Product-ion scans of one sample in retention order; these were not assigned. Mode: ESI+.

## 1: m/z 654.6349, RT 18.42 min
main peaks (> 20 %): 196.1178 / 210.1391 / 214.1201 / 228.1461 / 441.2531 / 541.2884 | other peaks (≤ 20 %): 197.1852 / 200.0815 / 211.0776 / 215.0365 / 314.1257 / 414.1201 / 427.2530 / 442.2567 / 459.2548 / 527.2925 / 528.2814 / 542.3384 / 601.6079 / 606.0142 / 608.5480 / 620.5530 / 626.3539 / 627.3106 / 628.6826 / 632.1224 / 633.0441 / 633.7453 / 634.6564 / 635.4166 / 635.6632 / 636.4968 / 640.4265 / 649.3285 / 650.3490 / 650.8370

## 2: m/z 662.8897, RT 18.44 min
main peaks (> 20 %): 336.1549 / 449.2468 / 549.2632 / 550.2473 | other peaks (≤ 20 %): 196.1707 / 218.1229 / 219.0811 / 236.1269 / 337.1318 / 338.0281 / 354.1527 / 355.0854 / 367.2080 / 405.2020 / 450.2455 / 467.2034 / 495.2873 / 496.2336 / 543.3823 / 551.2925 / 552.2103 / 562.2870 / 566.9194 / 585.3695 / 607.3203 / 608.2810 / 611.1478 / 617.0242 / 619.1640 / 619.7906 / 624.7496 / 643.4450 / 644.3621 / 654.3584 / 655.3371 / 660.8347

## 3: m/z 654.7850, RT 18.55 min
main peaks (> 20 %): 196.1250 / 210.1556 / 211.1062 / 214.1015 / 228.1448 / 427.2216 / 527.3436 / 541.2562 / 626.2829 | other peaks (≤ 20 %): 197.1365 / 215.1722 / 314.1523 / 317.2722 / 414.2479 / 428.1470 / 429.2184 / 441.2619 / 442.2225 / 445.2096 / 459.2784 / 528.0128 / 528.3984 / 542.2448 / 553.7786 / 554.7026 / 611.5605 / 613.5011 / 614.6717 / 627.2546 / 631.9606 / 632.9496 / 634.9089 / 636.4680 / 637.0949 / 640.0603 / 644.1643

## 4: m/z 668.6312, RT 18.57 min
main peaks (> 20 %): 196.0966 / 210.1142 / 228.1110 / 441.2700 / 541.2465 / 663.3472 | other peaks (≤ 20 %): 199.9536 / 211.1297 / 214.0759 / 229.2159 / 296.1494 / 328.1383 / 442.2220 / 455.2628 / 456.2218 / 459.1154 / 542.2740 / 555.2292 / 556.2914 / 567.3406 / 567.7102 / 568.3058 / 570.1960 / 622.5344 / 634.8155 / 640.3172 / 643.4860 / 643.7540 / 644.5258 / 645.5568 / 648.4113 / 649.9595 / 650.9214 / 657.8568 / 662.3890 / 664.3747

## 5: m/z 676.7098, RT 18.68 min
main peaks (> 20 %): 336.1344 / 350.1906 / 463.2420 / 549.2889 / 563.3030 / 564.2940 | other peaks (≤ 20 %): 196.0833 / 218.0865 / 232.1245 / 236.1282 / 250.1983 / 337.1532 / 338.1440 / 351.1693 / 352.0940 / 354.1604 / 368.1814 / 449.2487 / 450.2592 / 464.2854 / 467.3032 / 550.3131 / 553.6652 / 565.2402 / 624.0220 / 631.2686 / 632.2922 / 640.1067 / 645.6169 / 652.8395 / 654.3917 / 656.4488 / 657.3415 / 658.3529 / 666.2365 / 668.3112

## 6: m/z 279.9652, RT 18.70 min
main peaks (> 20 %): 180.0313 / 275.9349 | other peaks (≤ 20 %): 120.0017 / 136.0568 / 139.1187 / 148.1245 / 149.0165 / 152.9963 / 154.0695 / 162.1202 / 168.0721 / 177.1269 / 181.0072 / 181.9943 / 184.1001 / 187.1680 / 230.1248 / 231.0530 / 237.0894 / 238.0705 / 248.9844 / 249.1500 / 250.0438 / 255.8734 / 258.0395 / 260.0018 / 261.2000 / 264.9510 / 276.7822 / 277.9109

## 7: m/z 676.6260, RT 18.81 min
main peaks (> 20 %): 336.1318 / 350.1674 / 463.2473 / 549.2945 / 563.2673 / 564.2750 | other peaks (≤ 20 %): 210.1768 / 218.0514 / 228.1872 / 232.1397 / 236.1215 / 337.1769 / 338.2429 / 351.1877 / 352.0322 / 354.2348 / 368.1801 / 449.2116 / 450.2941 / 464.2632 / 550.2986 / 565.2831 / 585.2862 / 603.4679 / 628.1804 / 630.2518 / 631.3640 / 632.2624 / 635.6111 / 645.1600 / 646.9871 / 647.2641 / 653.0244 / 654.3444 / 657.3486 / 668.4357

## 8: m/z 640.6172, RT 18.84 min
main peaks (> 20 %): 196.1147 / 214.1088 / 427.2203 / 527.2703 | other peaks (≤ 20 %): 186.1188 / 197.1167 / 215.1463 / 268.0880 / 314.1736 / 413.2116 / 427.9975 / 428.1780 / 445.0494 / 488.3218 / 510.6567 / 528.2577 / 570.8989 / 575.8582 / 580.1674 / 581.4608 / 582.1387 / 590.2312 / 593.0651 / 601.1022 / 602.5273 / 607.3751 / 608.8373 / 612.2452 / 612.4028 / 613.2429 / 614.3608 / 615.0362 / 619.1466 / 621.1771 / 624.0995 / 638.8220

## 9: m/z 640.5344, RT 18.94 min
main peaks (> 20 %): 196.1305 / 214.1144 / 427.2487 / 527.2690 / 612.3434 | other peaks (≤ 20 %): 186.1460 / 197.0974 / 215.1620 / 268.1620 / 314.1555 / 409.3970 / 414.1605 / 428.2635 / 444.9579 / 445.1617 / 499.3728 / 512.3848 / 528.2964 / 540.7278 / 548.1279 / 548.8849 / 550.7875 / 571.8970 / 573.7117 / 588.2849 / 592.6917 / 593.2953 / 609.3060 / 609.4902 / 610.0760 / 613.3671 / 616.2355 / 617.8659 / 620.8965 / 629.6271 / 629.9999

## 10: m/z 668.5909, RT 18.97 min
main peaks (> 20 %): 196.1292 / 210.1288 / 214.1104 / 228.1148 / 541.3177 | other peaks (≤ 20 %): 200.0927 / 211.1176 / 441.3143 / 455.2211 / 459.3012 / 542.2815 / 555.3526 / 556.3292 / 566.7433 / 568.6367 / 569.3306 / 586.8472 / 589.9297 / 598.4657 / 607.2021 / 608.8751 / 610.4117 / 622.1611 / 623.5423 / 640.3929 / 641.3569 / 642.8171 / 648.3670 / 648.8792 / 652.9708 / 654.4100 / 655.3979 / 658.2786 / 662.3467 / 663.2939 / 664.3247

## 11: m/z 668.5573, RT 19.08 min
main peaks (> 20 %): 196.0847 / 210.0914 / 228.1102 / 441.2272 / 541.2821 | other peaks (≤ 20 %): 186.0092 / 197.1379 / 200.0961 / 210.8708 / 211.1519 / 214.0927 / 215.0815 / 229.1283 / 282.1158 / 328.2922 / 414.1470 / 442.2740 / 455.3002 / 456.2610 / 459.1386 / 528.2721 / 540.3688 / 540.7200 / 542.2458 / 555.2333 / 556.2681 / 614.3969 / 622.5253 / 625.2727 / 639.0844 / 640.3260 / 641.2141 / 641.3618 / 650.1816 / 654.2996 / 655.4492

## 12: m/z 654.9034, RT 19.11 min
main peaks (> 20 %): 196.0959 / 210.1218 / 214.0883 / 228.1098 / 441.3082 / 527.2657 / 541.3097 / 626.2991 | other peaks (≤ 20 %): 185.9764 / 197.1398 / 200.1452 / 210.8471 / 211.1261 / 215.1329 / 229.0470 / 282.1503 / 314.1487 / 328.0702 / 413.0217 / 414.1727 / 427.2928 / 442.2155 / 445.2176 / 459.0974 / 459.3003 / 526.2809 / 528.2016 / 542.2423 / 543.3489 / 549.7203 / 552.7728 / 596.6871 / 606.8226 / 627.2325 / 638.2521 / 640.3163

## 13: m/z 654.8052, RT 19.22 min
main peaks (> 20 %): 196.1199 / 210.1434 / 214.1060 / 228.1419 / 441.2803 / 527.2408 / 541.2772 | other peaks (≤ 20 %): 186.1009 / 197.0442 / 200.0897 / 211.1468 / 215.0824 / 229.1664 / 314.1350 / 315.1130 / 328.1267 / 354.9593 / 413.0239 / 427.2705 / 428.2011 / 442.2953 / 445.2023 / 459.2051 / 527.8582 / 528.3411 / 542.2905 / 543.2375 / 552.7113 / 553.6847 / 608.7705 / 613.9628 / 625.8851 / 626.3500 / 627.2985 / 636.1384 / 637.8982

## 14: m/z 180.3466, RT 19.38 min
main peaks (> 20 %): 119.9902 / 148.0488 / 152.9894 / 158.9898 / 159.8924 / 160.9810 / 165.9594 | other peaks (≤ 20 %): 108.9594 / 138.9852 / 161.9080

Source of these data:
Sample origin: Fungi
Mass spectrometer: amaZon X
Study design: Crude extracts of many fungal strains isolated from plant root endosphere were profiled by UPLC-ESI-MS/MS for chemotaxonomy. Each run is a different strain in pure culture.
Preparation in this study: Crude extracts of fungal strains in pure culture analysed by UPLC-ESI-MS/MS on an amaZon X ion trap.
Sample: method: UPLC-ESI-MS/MS, amaZon X; material: crude extract of pure fungal culture; setting: root endosphere isolate
Study: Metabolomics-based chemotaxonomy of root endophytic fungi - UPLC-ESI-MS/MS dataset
